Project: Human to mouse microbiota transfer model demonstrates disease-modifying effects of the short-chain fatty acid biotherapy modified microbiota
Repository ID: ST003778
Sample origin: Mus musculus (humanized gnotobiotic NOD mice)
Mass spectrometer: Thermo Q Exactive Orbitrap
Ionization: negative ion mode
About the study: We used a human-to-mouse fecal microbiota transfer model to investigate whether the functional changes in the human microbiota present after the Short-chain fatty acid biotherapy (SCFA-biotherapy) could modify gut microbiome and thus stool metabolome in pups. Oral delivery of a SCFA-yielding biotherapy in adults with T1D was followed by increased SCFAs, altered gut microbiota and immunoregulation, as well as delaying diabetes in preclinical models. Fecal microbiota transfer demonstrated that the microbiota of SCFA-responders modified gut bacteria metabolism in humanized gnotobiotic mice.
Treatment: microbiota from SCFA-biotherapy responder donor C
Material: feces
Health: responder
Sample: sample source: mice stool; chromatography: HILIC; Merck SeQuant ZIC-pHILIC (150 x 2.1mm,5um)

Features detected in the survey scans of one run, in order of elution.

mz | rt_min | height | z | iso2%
363.1455 | 5.23 | 4.5e5 | - | -
230.1032 | 5.23 | 4.4e5 | - | -
366.1188 | 5.23 | 4.3e5 | - | -
312.1082 | 5.23 | 4.2e5 | - | -
554.1392 | 5.23 | 4.0e5 | - | -
232.0626 | 5.23 | 4.0e5 | - | -
293.1151 | 5.23 | 3.9e5 | - | -
261.1349 | 5.23 | 3.9e5 | - | -
207.0666 | 5.23 | 3.2e5 | - | -
390.1196 | 5.23 | 3.2e5 | - | -
312.1578 | 5.23 | 3.0e5 | - | -
191.0565 | 5.23 | 2.9e5 | - | -
301.0921 | 5.23 | 2.5e5 | - | -
314.1084 | 5.23 | 2.5e5 | - | -
229.1444 | 5.24 | 1.4e6 | - | -
244.0824 | 5.24 | 1.3e6 | - | -
242.0908 | 5.24 | 1.2e6 | - | -
475.3701 | 5.24 | 9.3e5 | - | -
405.0492 | 5.24 | 8.5e5 | - | -
324.1305 | 5.24 | 6.4e5 | - | -
291.6453 | 5.24 | 3.9e5 | - | -
258.0827 | 5.24 | 3.7e5 | - | -
258.0983 | 5.24 | 3.6e5 | - | -
435.1767 | 5.24 | 3.5e5 | - | -
273.0978 | 5.24 | 3.3e5 | - | -
283.6318 | 5.24 | 3.1e5 | - | -
314.1246 | 5.24 | 3.1e5 | - | -
457.3430 | 5.26 | 3.0e5 | - | -
268.1187 | 5.27 | 3.5e5 | - | -
582.3407 | 5.27 | 3.1e5 | - | -
158.0821 | 5.29 | 9.9e5 | - | -
183.0661 | 5.29 | 5.0e5 | - | -
326.1241 | 5.29 | 3.2e5 | - | -
454.2840 | 5.29 | 3.2e5 | - | -
216.0523 | 5.29 | 3.2e5 | - | -
383.2068 | 5.29 | 3.2e5 | - | -
155.0712 | 5.30 | 3.1e5 | - | -
247.1188 | 5.32 | 1.2e6 | - | -
153.0556 | 5.32 | 3.8e5 | - | -
172.1056 | 5.32 | 3.7e5 | - | -
